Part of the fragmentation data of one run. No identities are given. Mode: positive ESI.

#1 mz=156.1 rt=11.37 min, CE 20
peak 110.1 100 | peak 99.0 65 | peak 117.0 29

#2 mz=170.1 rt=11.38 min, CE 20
peak 124.1 100

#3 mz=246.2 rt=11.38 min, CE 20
peak 246.2 100 | peak 88.1 44 | peak 70.1 22

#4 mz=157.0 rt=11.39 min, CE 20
peak 110.1 100 | peak 99.0 64 | peak 95.1 38

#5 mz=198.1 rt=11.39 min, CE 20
peak 99.0 100 | peak 85.0 64

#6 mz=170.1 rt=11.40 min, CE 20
peak 124.1 100 | peak 109.1 29 | peak 96.1 24

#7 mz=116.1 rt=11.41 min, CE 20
peak 72.1 100 | peak 70.1 93

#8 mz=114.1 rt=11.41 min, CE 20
peak 70.1 100

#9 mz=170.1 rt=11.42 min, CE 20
peak 124.1 100 | peak 170.1 23

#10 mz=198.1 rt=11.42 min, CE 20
peak 99.0 100

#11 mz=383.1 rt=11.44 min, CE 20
peak 203.1 100

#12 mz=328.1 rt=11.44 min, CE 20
peak 310.1 100

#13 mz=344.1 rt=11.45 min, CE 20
peak 326.1 100

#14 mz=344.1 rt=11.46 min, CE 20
peak 326.1 100

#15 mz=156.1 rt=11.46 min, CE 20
peak 110.1 100 | peak 99.0 41 | peak 83.1 27

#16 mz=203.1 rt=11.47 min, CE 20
peak 101.0 100 | peak 119.0 95 | peak 85.0 87

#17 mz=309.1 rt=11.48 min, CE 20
peak 273.1 100 | peak 130.1 83 | peak 97.0 74 | peak 291.1 69 | peak 309.1 62 | peak 225.1 52 | peak 208.1 47 | peak 81.0 32

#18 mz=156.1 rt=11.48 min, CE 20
peak 110.1 100 | peak 99.0 34 | peak 83.1 30 | peak 93.0 23

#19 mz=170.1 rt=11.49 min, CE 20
peak 124.1 100

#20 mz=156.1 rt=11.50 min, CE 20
peak 110.1 100 | peak 99.0 16

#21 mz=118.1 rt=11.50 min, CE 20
peak 118.1 100

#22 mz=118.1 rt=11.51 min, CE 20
peak 118.1 100

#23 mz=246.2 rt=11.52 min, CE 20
peak 246.2 100 | peak 88.1 27

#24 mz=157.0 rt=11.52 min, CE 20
peak 110.1 100 | peak 99.0 50 | peak 83.1 30 | peak 93.0 19

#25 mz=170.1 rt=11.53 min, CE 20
peak 124.1 100 | peak 109.1 27 | peak 83.1 25

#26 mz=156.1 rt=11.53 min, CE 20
peak 110.1 100 | peak 83.1 34 | peak 82.1 18

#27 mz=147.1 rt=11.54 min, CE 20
peak 84.0 100 | peak 130.1 43

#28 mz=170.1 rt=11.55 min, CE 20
peak 124.1 100 | peak 96.1 28 | peak 83.1 18

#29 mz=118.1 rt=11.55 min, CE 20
peak 118.1 100

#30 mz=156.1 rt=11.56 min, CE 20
peak 110.1 100 | peak 99.0 23 | peak 83.1 22 | peak 82.1 17 | peak 93.0 12

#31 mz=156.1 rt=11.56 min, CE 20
peak 110.1 100 | peak 83.1 17 | peak 99.0 16 | peak 95.1 12

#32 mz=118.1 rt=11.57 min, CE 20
peak 118.1 100

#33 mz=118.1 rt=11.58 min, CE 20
peak 118.1 100

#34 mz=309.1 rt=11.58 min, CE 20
peak 273.1 100 | peak 291.1 69 | peak 130.1 64 | peak 309.1 43 | peak 97.0 39 | peak 225.1 29 | peak 84.0 28

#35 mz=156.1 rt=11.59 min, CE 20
peak 110.1 100 | peak 99.0 21 | peak 83.1 20 | peak 93.0 17 | peak 82.1 12

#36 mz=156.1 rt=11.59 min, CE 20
peak 110.1 100 | peak 83.1 22 | peak 99.0 15 | peak 156.1 11 | peak 93.0 11 | peak 95.1 10 | peak 117.0 9

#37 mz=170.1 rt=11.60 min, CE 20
peak 124.1 100

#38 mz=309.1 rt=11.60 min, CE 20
peak 273.1 100 | peak 130.1 68 | peak 225.1 65 | peak 291.1 53 | peak 309.1 53 | peak 97.0 44 | peak 208.1 42

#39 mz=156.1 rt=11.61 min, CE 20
peak 110.1 100 | peak 82.1 21 | peak 83.1 19 | peak 99.0 14 | peak 93.1 11

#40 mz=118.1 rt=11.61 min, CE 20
peak 118.1 100

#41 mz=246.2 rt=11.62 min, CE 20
peak 246.2 100 | peak 88.1 22 | peak 228.2 16

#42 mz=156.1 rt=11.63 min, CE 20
peak 110.1 100 | peak 83.1 31 | peak 82.1 19 | peak 99.0 19 | peak 93.0 17 | peak 95.1 14

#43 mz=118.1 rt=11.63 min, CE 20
peak 118.1 100

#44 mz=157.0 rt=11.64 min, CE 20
peak 110.1 100 | peak 83.1 25 | peak 99.0 14 | peak 93.0 13 | peak 82.1 10

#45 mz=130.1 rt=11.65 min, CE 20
peak 86.1 100

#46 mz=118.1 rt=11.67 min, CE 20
peak 118.1 100

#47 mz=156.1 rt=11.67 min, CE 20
peak 110.1 100 | peak 83.1 19 | peak 82.1 13 | peak 93.0 13 | peak 99.0 11 | peak 156.1 10

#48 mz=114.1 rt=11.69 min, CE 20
peak 70.1 100

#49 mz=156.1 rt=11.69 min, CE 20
peak 110.1 100 | peak 83.1 21 | peak 82.1 13 | peak 93.0 13 | peak 99.0 10 | peak 95.1 9 | peak 156.1 8

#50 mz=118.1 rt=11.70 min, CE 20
peak 118.1 100

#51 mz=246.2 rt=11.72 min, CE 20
peak 246.2 100 | peak 88.1 39

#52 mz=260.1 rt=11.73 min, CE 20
peak 99.0 100

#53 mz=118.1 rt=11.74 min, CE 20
peak 118.1 100

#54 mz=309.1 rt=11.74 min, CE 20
peak 291.1 100 | peak 130.1 87 | peak 273.1 73 | peak 97.0 58

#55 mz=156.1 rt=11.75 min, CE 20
peak 110.1 100 | peak 83.1 23 | peak 95.1 10 | peak 99.0 10 | peak 156.1 10 | peak 82.1 9 | peak 93.0 7 | peak 111.1 5

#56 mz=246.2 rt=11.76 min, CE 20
peak 246.2 100 | peak 88.1 20

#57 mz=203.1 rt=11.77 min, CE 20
peak 119.0 100

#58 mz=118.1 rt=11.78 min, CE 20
peak 118.1 100

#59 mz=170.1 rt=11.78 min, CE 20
peak 124.1 100

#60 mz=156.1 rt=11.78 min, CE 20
peak 110.1 100 | peak 83.1 25 | peak 93.0 18 | peak 95.1 13 | peak 99.0 12 | peak 156.1 10 | peak 82.1 9

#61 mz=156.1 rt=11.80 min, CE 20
peak 110.1 100 | peak 83.1 21 | peak 93.0 15 | peak 156.1 11 | peak 95.1 10 | peak 99.0 10 | peak 82.1 7 | peak 111.1 6

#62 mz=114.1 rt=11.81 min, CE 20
peak 70.1 100

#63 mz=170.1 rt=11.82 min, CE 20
peak 124.1 100

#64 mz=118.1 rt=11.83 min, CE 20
peak 118.1 100

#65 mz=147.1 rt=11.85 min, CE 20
peak 84.0 100

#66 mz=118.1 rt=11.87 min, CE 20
peak 118.1 100

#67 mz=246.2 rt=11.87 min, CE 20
peak 246.2 100 | peak 106.1 21

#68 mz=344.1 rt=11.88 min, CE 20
peak 326.1 100

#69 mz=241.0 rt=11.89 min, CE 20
peak 120.0 100 | peak 74.0 56 | peak 152.0 43

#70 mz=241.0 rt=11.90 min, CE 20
peak 152.0 100 | peak 120.0 93 | peak 74.0 87

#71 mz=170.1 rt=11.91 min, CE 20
peak 124.1 100 | peak 96.1 36 | peak 83.1 27

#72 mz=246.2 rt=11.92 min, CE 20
peak 246.2 100 | peak 228.2 30 | peak 88.1 29

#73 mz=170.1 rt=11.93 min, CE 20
peak 124.1 100 | peak 96.1 35

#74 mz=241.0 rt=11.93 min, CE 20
peak 120.0 100 | peak 152.0 84 | peak 74.0 73 | peak 122.0 50

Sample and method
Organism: Homo sapiens
MS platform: Bruker Impact II QqTOF
Run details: clinical group: compensated NAFLD-related cirrhosis; method: HILIC; SeQuant ZIC-pHILIC Column; Bruker Impact II QqTOF; material: serum; chromatography: HILIC; SeQuant ZIC-pHILIC Column
Data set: Cirrhosis-related metabolomics study
